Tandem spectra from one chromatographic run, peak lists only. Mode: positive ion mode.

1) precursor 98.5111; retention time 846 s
Strong (10-100%): 77.999 / 87.003 / 96.008 | Weak (0-10%): 75.988 / 82.995 / 83.997 / 86.004 / 88.005 / 88.951 / 89.906 / 89.989 / 95.012 / 95.929 / 96.095 / 96.999

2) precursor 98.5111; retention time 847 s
Strong (10-100%): 77.998 / 86.005 / 87.003 / 88.003 / 96.008 | Weak (0-10%): 74.973 / 77.001 / 82.001 / 82.996 / 88.949 / 90.007 / 90.946 / 95.014 / 97.005

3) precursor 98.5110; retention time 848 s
Strong (10-100%): 76.999 / 77.997 / 87.004 / 89.006 / 96.007 | Weak (0-10%): 82.996 / 87.091 / 88.004 / 90.008 / 95.014

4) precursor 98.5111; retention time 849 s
Strong (10-100%): 77.997 / 87.003 / 88.005 / 96.009 / 97.008 | Weak (0-10%): 86.007 / 90.946

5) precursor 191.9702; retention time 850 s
Strong (10-100%): 113.962 / 131.966 / 132.959 / 142.952 / 143.980 / 148.976 / 149.954 / 150.969 / 151.933 / 158.933 / 162.963 / 163.086 / 163.967 / 164.024 / 164.986 / 165.033 / 168.945 / 171.113 / 172.975 / 173.960 / 181.994 / 191.972

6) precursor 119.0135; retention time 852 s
Strong (10-100%): 96.008 / 107.972 / 112.981 / 117.015

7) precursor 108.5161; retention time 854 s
Strong (10-100%): 77.000 / 77.996 / 81.906 / 86.007 / 87.003 / 88.004 / 90.947 / 96.008 / 98.015 / 99.012 / 105.039

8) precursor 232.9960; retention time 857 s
Strong (10-100%): 83.018 / 132.957 / 142.954 / 144.949 / 148.975 / 149.960 / 167.952 / 171.970 / 173.956 / 174.952 / 174.973 / 188.994 / 190.983 / 191.039 / 191.971 / 192.976 / 208.978 / 209.960 / 209.986 / 214.986 | Weak (0-10%): 175.978 / 216.977

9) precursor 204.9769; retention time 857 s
Strong (10-100%): 131.948 / 132.957 / 142.948 / 158.973 / 163.963 / 165.013 / 176.985 / 183.024 / 188.075 / 193.988 | Weak (0-10%): 121.968 / 124.086 / 125.986 / 126.969 / 155.955 / 163.001 / 163.017 / 168.892 / 175.979 / 181.994 / 195.014 / 195.914

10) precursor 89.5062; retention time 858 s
Strong (10-100%): 77.999 / 87.003 | Weak (0-10%): 78.998 / 82.995

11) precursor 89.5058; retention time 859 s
Strong (10-100%): 77.997 / 87.003 | Weak (0-10%): 82.997 / 86.006

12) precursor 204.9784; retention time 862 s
Strong (10-100%): 118.987 / 121.965 / 123.113 / 127.958 / 128.925 / 132.959 / 142.952 / 144.084 / 144.914 / 150.965 / 157.967 / 158.974 / 163.017 / 163.983 / 165.012 / 175.979 / 176.002 / 176.983 / 180.999 / 181.994 / 193.982 / 204.976

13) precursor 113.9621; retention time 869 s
Strong (10-100%): 88.022 / 99.006 / 100.940 / 108.963 / 113.963 | Weak (0-10%): 85.940 / 98.970 / 102.944

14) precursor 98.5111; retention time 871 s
Strong (10-100%): 82.996 / 87.003 / 96.005

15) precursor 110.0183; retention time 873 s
Strong (10-100%): 77.998 / 85.997 / 87.003 / 88.022 / 96.003 / 98.012 / 99.011 / 99.947

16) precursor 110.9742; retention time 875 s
Strong (10-100%): 77.990 / 78.997 / 82.990 / 87.003 / 88.004 / 96.009 / 97.009 / 99.013 / 100.948 / 110.975

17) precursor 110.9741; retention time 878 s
Strong (10-100%): 78.997 / 81.956 / 85.055 / 87.003 / 88.003 / 88.969 / 91.010 / 97.991 / 99.005 / 108.016 / 110.973

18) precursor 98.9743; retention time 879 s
Strong (10-100%): 96.008 / 98.974 | Weak (0-10%): 77.997 / 83.996 / 87.002

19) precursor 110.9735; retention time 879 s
Strong (10-100%): 77.999 / 78.999 / 82.997 / 87.003 / 90.971 / 93.027 / 96.003 / 97.998 / 109.018 / 109.080 / 110.973

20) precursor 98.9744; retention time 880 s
Strong (10-100%): 98.973 | Weak (0-10%): 96.008

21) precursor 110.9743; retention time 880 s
Strong (10-100%): 77.998 / 79.000 / 82.999 / 87.002 / 88.002 / 88.021 / 98.126 / 110.973

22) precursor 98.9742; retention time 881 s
Strong (10-100%): 87.006 / 98.974 | Weak (0-10%): 77.999 / 86.005

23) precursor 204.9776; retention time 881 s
Strong (10-100%): 98.976 / 114.945 / 117.066 / 142.952 / 145.007 / 150.966 / 158.971 / 163.000 / 163.020 / 163.967 / 165.014 / 176.980 / 177.983 / 181.029 / 181.991 / 184.052 / 204.980 | Weak (0-10%): 131.952 / 141.092 / 144.987 / 149.960 / 183.022

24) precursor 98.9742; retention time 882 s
Strong (10-100%): 87.003 / 98.974

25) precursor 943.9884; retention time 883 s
Strong (10-100%): 732.206 / 781.378 / 943.990 | Weak (0-10%): 146.009 / 372.912 / 432.950 / 611.576 / 703.646 / 730.716 / 783.612 / 791.725 / 792.726 / 798.352 / 833.633 / 835.649 / 837.303 / 838.804 / 852.278 / 887.041 / 916.294 / 921.825 / 922.015

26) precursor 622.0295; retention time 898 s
Strong (10-100%): 136.061 / 148.059 / 179.957 / 204.968 / 245.935 / 267.935 / 269.933 / 287.951 / 310.928 / 349.964 / 393.978 / 435.989 / 509.188 / 529.391 / 554.625 / 560.899 / 622.028 | Weak (0-10%): 300.898 / 309.956 / 352.970 / 508.621 / 592.578

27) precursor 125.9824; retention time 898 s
Strong (10-100%): 78.033 / 84.959 / 110.974 / 124.038 / 124.089 | Weak (0-10%): 79.043 / 80.048 / 92.047

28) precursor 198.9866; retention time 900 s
Strong (10-100%): 98.974 / 111.984 / 116.986 / 132.958 / 142.953 / 150.968 / 155.973 / 157.976 / 173.983 | Weak (0-10%): 90.947 / 100.944 / 112.987 / 129.997 / 134.998 / 139.999 / 141.988 / 156.976 / 158.996 / 175.982 / 177.004 / 191.989 / 195.018

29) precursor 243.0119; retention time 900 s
Strong (10-100%): 90.948 / 98.974 / 116.984 / 119.957 / 139.962 / 139.999 / 143.995 / 158.011 / 158.974 / 158.998 / 170.974 / 174.981 / 177.005 / 177.955 / 195.018 / 204.977 / 215.035 | Weak (0-10%): 156.978 / 188.951 / 201.968 / 204.043 / 232.874

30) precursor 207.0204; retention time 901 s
Strong (10-100%): 90.905 / 90.949 / 98.974 / 100.944 / 143.000 / 158.973 / 163.020 / 163.976 / 164.981 / 167.964 / 171.929 / 172.958 / 174.954 / 175.984 / 176.983 / 178.920 / 181.034 / 182.981 / 199.994 / 202.997 / 205.155 | Weak (0-10%): 139.980

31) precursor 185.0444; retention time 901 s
Strong (10-100%): 84.957 / 97.967 / 98.974 / 102.966 / 116.046 / 116.970 / 117.977 / 119.975 / 126.968 / 127.971 / 141.956 / 145.006 / 145.108 / 159.964 / 160.974 / 163.018 / 164.989 | Weak (0-10%): 91.054 / 97.995 / 124.040 / 125.979 / 156.970

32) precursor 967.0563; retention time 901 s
Strong (10-100%): 246.154 / 295.363 / 315.368 / 447.875 / 479.739 / 498.790 / 537.260 / 540.737 / 677.974 / 790.006 / 872.027 / 922.007 / 922.884 / 923.017 | Weak (0-10%): 274.109 / 320.907 / 412.849 / 565.959 / 603.851 / 670.258 / 688.660 / 826.162

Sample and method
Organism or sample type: Mus musculus
Acquired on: maXis
Study: CalTech murine model autism study
Tags: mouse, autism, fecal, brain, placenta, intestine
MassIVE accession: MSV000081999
